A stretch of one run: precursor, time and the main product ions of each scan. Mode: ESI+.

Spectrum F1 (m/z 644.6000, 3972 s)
262.2763 26
392.4668 6
532.5891 5
584.7114 5
586.6725 7
588.6137 10
609.6805 6
614.6967 10
626.7195 100
627.6443 16

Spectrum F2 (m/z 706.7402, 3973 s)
184.0607 7
454.3238 6
579.3832 17
580.4194 57
581.4256 13
643.7103 4
646.7616 6
648.7776 23
649.7493 5
650.6193 7
659.8547 7
670.7258 8
671.8274 7
674.6580 6
688.7417 63
689.7479 100

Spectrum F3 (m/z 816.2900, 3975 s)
184.0724 100

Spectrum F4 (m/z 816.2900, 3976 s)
184.0667 100
185.0314 6
631.6687 22
674.7087 10
675.7090 12
703.7229 6
755.7928 10
756.7597 10
757.7438 7
758.8179 7
759.8098 4
760.6328 6
769.7756 4
779.8164 5
797.8145 54
798.8051 57
799.9070 5

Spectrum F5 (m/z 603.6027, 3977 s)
309.2784 4
323.3985 5
337.3166 5
351.3363 6
365.3739 6
379.3393 9
393.3684 9
407.3751 8
421.3810 9
435.4406 10
449.4417 9
463.4554 10
477.4532 11
487.5509 6
491.4821 8
501.4623 5
505.4973 8
519.4797 11
533.5418 6
545.5861 6
547.5344 7
567.5578 12
584.7437 6
585.6187 100
603.6096 67

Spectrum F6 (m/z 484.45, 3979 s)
300.3377 47
356.4402 100
466.5256 75
467.5360 54

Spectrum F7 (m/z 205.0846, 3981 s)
135.1170 55
150.0009 27
157.8589 30
205.0848 100

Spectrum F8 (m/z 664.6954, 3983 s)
309.2937 8
337.3398 5
552.3945 12
607.4360 14
608.4477 100
629.6111 5
646.7100 35
647.6919 11

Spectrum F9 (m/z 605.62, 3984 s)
95.0849 46
97.1005 53
107.0850 17
109.1006 100
111.1162 47
115.0748 9
121.1006 23
123.1163 64
125.0955 31
125.1318 27
127.1110 10
135.1164 21
137.1320 33
139.1110 8
149.1318 58
153.1377 10
155.1171 18
163.1473 13
165.1630 13
167.1423 19
170.1402 8
177.1635 9
191.1785 31
265.2517 16
267.2673 11
492.5121 13
569.5983 19
587.6088 45

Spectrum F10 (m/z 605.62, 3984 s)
191.1912 7
265.2552 4
492.6634 7
547.6136 6
549.5826 5
569.6797 31
586.8038 11
587.6658 100
588.6242 5

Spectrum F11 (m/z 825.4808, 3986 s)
109.1010 4
184.0725 61
185.0762 5
451.4485 23
587.2884 11
643.3491 10
657.3688 11
713.4302 100
769.4918 65

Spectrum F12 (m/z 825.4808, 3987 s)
451.4349 67
769.5344 32
807.1678 12
808.3749 100

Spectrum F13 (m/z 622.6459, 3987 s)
267.2670 11
295.2985 1
296.3300 2
300.3250 2
310.3092 4
323.3294 23
338.3409 1
352.3921 2
356.3863 1
366.3715 2
593.6400 3
604.6384 5
622.6464 100

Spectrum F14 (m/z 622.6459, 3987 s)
267.2928 36
295.3441 4
300.3510 9
310.3509 23
323.3831 100
324.3658 4
328.3292 8
338.3924 15
352.4096 6
356.4020 11
587.6172 4
593.7248 7
594.6955 4
603.7494 7
604.7209 71
605.7565 18

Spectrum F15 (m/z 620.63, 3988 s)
265.3342 6
321.3409 5
323.3616 14
354.4344 5
562.6702 6
584.6688 7
585.6352 5
588.6661 5
592.7371 53
593.7314 19
601.7117 14
602.7151 100
603.6725 37

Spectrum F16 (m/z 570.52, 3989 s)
246.1804 100
247.1698 7
297.2628 4
332.3010 7
484.4633 40
498.4904 18
512.4639 10
526.5047 14
540.5216 36
541.5206 7
552.5225 6

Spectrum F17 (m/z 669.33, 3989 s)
298.3080 7
312.3224 8
324.3608 28
326.3406 6
327.3481 17
340.3534 7
352.3917 33
353.3928 6
355.3792 16
380.4233 16
394.4396 8
422.4696 12
426.4288 25
440.4440 68
441.4476 15
454.4591 17
468.4752 100
469.4783 27
482.4910 13
496.5064 12
510.5205 7
594.6160 7
608.6291 11
622.6458 14
634.6846 8
650.6835 40
651.6827 25
653.6352 12

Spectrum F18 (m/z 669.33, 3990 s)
277.1949 5
295.2652 19
312.3770 5
340.0062 12
352.4354 14
422.5015 7
426.5197 9
440.5008 25
441.5112 8
454.5245 7
468.5332 39
469.5244 15
482.6584 6
496.6568 5
608.7387 6
609.8158 5
613.5461 8
622.7290 7
623.7711 6
633.7744 5
634.8328 5
650.7549 93
651.7069 100
652.4628 25
653.6968 12
654.7415 9

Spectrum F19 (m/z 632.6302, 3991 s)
264.2924 71
282.3149 6
368.4430 5
602.6788 16
614.6512 100

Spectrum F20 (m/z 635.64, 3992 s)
264.3089 7
265.3237 12
266.2662 8
599.7449 5
605.7590 6
617.6869 100
618.6783 14

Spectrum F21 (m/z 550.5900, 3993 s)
284.3197 13
294.3244 14
300.3411 100
452.5227 8
532.6056 33
533.6111 14

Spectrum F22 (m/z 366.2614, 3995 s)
87.9128 6
91.0860 5
109.1109 11
123.0969 12
128.1388 6
135.1454 5
184.1264 6
226.2266 14
239.1618 8
255.2468 17
269.1694 5
274.2425 5
292.3643 8
303.3665 4
306.3354 18
308.3360 24
309.0800 11
311.3563 20
321.3892 22
330.3982 12
338.2741 10
339.3168 10
348.3737 100

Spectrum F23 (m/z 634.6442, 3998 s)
252.2673 9
253.2710 11
264.2674 72
265.2706 100
266.2739 34
282.2778 14
283.2812 21
284.2838 7
616.6323 8

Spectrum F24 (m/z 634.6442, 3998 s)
264.2700 21
265.3090 31
266.3042 12
604.7171 15
616.6954 100

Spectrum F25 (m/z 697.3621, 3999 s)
305.2740 17
311.3191 8
323.3513 88
340.0167 27
356.4380 6
397.3360 6
398.2887 8
423.4219 5
424.3842 8
440.3027 5
564.6990 5
578.6169 5
592.6915 5
599.5808 5
608.7168 4
636.8861 7
637.7927 6
638.7339 5
639.6302 14
640.7067 42
641.5759 58
653.7211 5
662.7595 5
667.7169 4
678.7223 59
679.6807 100
680.3802 86

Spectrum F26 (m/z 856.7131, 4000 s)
184.0043 100
715.6699 65
796.7656 5
837.7693 6
838.8102 25

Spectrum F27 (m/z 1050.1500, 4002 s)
524.9568 79
525.6107 100
526.3921 39

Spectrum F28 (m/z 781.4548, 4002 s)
340.0139 17
389.4315 43
406.8066 7
407.4386 100
763.0135 6
764.3323 32

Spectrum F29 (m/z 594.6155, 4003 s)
239.2725 41
267.3152 94
272.2649 7
295.3344 100
298.3698 19
300.3386 17
310.3282 5
323.3846 56
328.3736 23
480.5752 8
534.7128 5
559.7028 13
560.6553 6
575.8631 5
576.7130 66
577.6495 69

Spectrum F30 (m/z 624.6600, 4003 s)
267.2918 4
268.2964 3
300.3601 13
301.3341 1
323.3902 4
324.3666 5
325.3544 1
356.4057 21
357.3771 2
605.6130 1
606.7034 4
607.7533 1
624.6683 100

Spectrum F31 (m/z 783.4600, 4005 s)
95.0847 71
97.0999 42
109.1002 56
169.1200 37
176.9715 28
184.0719 38
187.0803 29
297.3505 31
340.0034 100
341.9951 55
420.4399 31
468.3571 27
506.5254 30
554.3770 30
562.2892 30
691.8694 36

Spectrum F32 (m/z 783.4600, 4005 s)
340.0026 18
340.9587 8
342.0123 14
389.4256 44
390.4565 24
391.4773 26
407.4354 100
408.4647 61
409.4168 84
764.1172 4
765.1127 23
766.3120 76

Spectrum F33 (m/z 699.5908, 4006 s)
269.2733 5
357.2750 48
375.2610 15
429.2847 100
680.9139 5
681.5890 49

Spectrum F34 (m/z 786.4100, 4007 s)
184.0724 100
313.2712 8
395.3496 9
786.4102 27

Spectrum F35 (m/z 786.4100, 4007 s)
184.0210 37
313.3672 5
390.4788 7
392.3154 30
395.2329 11
409.3642 11
410.3423 5
448.3364 12
474.3832 43
476.5305 5
502.5245 5
518.4963 7
644.7458 5
645.7220 7
669.7907 6
686.7967 5
697.9015 5
699.5863 55
725.7921 14
726.8198 14
727.7677 11
728.7803 12
749.8807 10
750.8793 9
754.8482 4
767.8142 91
768.7782 100
769.6583 17

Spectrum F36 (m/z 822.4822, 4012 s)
184.0226 53
467.5109 20
495.5064 38
521.5732 27
523.4129 12
538.4577 6
549.5464 52
551.2612 7
577.5538 23
579.5715 6
605.6187 59
633.6588 16
656.5765 7
681.7252 8
707.1154 6
736.8804 6
748.8524 6
759.9561 8
762.8907 10
763.8870 8
764.8804 12
766.4792 23
778.8630 8
786.9794 11
787.8164 15
804.0488 15
804.8580 100
805.8705 27

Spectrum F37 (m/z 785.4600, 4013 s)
184.0150 9
341.9679 10
343.0152 7
389.3599 10
390.4685 20
391.3909 33
392.3839 9
393.4223 4
407.3188 11
408.4377 31
409.4117 70
410.4357 11
411.4549 11
477.4564 5
490.4042 5
558.5378 5
668.8267 4
685.8296 4
711.6300 6
725.6868 17
726.7880 6
727.7440 14
749.7041 7
766.8632 42
767.8007 100
768.4796 45

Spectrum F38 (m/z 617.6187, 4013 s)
225.1848 7
239.1169 9
253.1879 7
267.2196 9
281.1590 10
295.2546 8
309.3073 11
323.2949 10
337.2522 11
351.3120 10
365.3287 11
379.3929 7
393.3901 10
407.3901 10
421.3865 9
435.4388 10
449.4630 11
463.4342 8
477.4117 10
491.5255 9
505.4251 7
533.5101 9
547.5822 8
559.6000 6
561.4286 11
571.6107 8
581.5920 10
599.6310 100

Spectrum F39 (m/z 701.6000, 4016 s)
357.2495 14
358.2718 23
359.2685 24
375.2675 5
376.2720 7
377.3741 7
429.2759 23
430.3143 48
431.2994 53
643.6422 6
665.6841 5
682.5734 30
683.6374 100

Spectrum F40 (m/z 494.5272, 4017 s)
439.2037 100
476.4255 76

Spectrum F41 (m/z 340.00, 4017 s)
91.0080 2
104.0158 2
121.0187 4
124.0223 1
130.9909 13
196.9823 5
216.9884 1
218.9843 4
263.0104 2
276.0416 20
340.0034 100

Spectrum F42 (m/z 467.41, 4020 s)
109.0533 46
111.1498 10
123.1362 23
137.1310 12
155.1686 18
165.1903 10
183.1720 87
193.1585 10
211.2452 100
212.2622 12
229.2459 4
239.2194 25
257.1494 5
265.3275 5
268.2329 6
285.2633 5
296.3091 8
298.3480 7
299.3400 5
300.2290 6
324.3528 4
408.2819 10
411.3918 12
422.3740 5
431.4193 6
432.2804 5
449.3067 42
450.4661 43

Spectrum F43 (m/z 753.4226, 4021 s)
339.9799 18
361.3506 37
378.7662 9
379.4023 100
695.6121 10
696.6412 63
697.6210 40
734.7998 25
735.8800 67
736.5565 29

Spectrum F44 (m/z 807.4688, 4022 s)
184.0522 9
339.9861 17
371.0551 12
372.0228 4
433.4366 13
538.1240 4
552.2560 4
566.2778 5
580.2241 6
594.1929 7
608.4399 5
622.3000 7
636.4518 7
650.2925 6
664.3656 6
678.4836 6
706.4119 5
720.4255 4
751.6119 8
788.8863 13
790.4039 100

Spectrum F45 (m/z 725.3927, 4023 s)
333.3785 26
339.9958 22
351.3347 100
364.2787 5
365.3615 4
524.6412 8
613.5712 6
667.7513 8
668.7570 9
669.6062 60
706.7631 24
707.7694 58
708.4293 58

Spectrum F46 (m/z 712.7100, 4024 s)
523.5405 6
600.6307 8
611.7323 6
629.7956 4
654.8367 5
655.6916 13
656.5981 100
657.6445 4
694.7335 28
695.6713 11

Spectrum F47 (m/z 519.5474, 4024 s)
111.1235 6
123.0967 16
137.0883 12
139.1786 6
151.1306 14
165.1806 17
193.1879 10
207.1821 9
225.2722 5
250.2511 8
251.2928 9
253.1971 6
265.2275 5
267.2931 9
295.2412 9
309.3226 15
323.3073 12
337.3781 14
351.3713 16
379.3950 18
407.4635 15
421.4267 13
435.4158 16
449.4814 13
461.4688 5
484.5237 16
501.5497 100
502.5181 29

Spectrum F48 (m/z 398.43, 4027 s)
310.3456 30
311.3533 5
312.3613 2
328.3560 22
338.3766 8
356.3874 2
398.4336 100

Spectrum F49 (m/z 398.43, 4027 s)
310.3865 100
311.3499 70
312.3640 5
328.3755 64
338.3968 27
380.4299 6

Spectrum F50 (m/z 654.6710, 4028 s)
636.6838 100
637.6758 7

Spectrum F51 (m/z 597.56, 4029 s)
145.1115 12
173.0970 31
201.1147 100
219.2300 12
243.1773 15
261.1797 12
283.3174 15
284.3290 8
285.2483 16
340.3950 17
341.3708 10
541.4794 6
578.6306 15
579.6100 35
580.6672 27

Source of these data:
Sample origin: Homo sapiens
Mass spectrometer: LTQ Orbitrap Velos
Study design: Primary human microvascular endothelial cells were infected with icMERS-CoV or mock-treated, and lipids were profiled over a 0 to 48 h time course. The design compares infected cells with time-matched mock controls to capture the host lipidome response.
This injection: method: lipidomics, positive mode, HSS T3 column, LTQ Orbitrap Velos; extract: MPLEx chloroform phase (lipids); material: primary human microvascular endothelial cells; treatment: icMERS-CoV infection; time: 48 h
Dataset: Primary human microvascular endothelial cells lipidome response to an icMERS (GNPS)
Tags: omics, lipidomics, MERS-CoV
Repository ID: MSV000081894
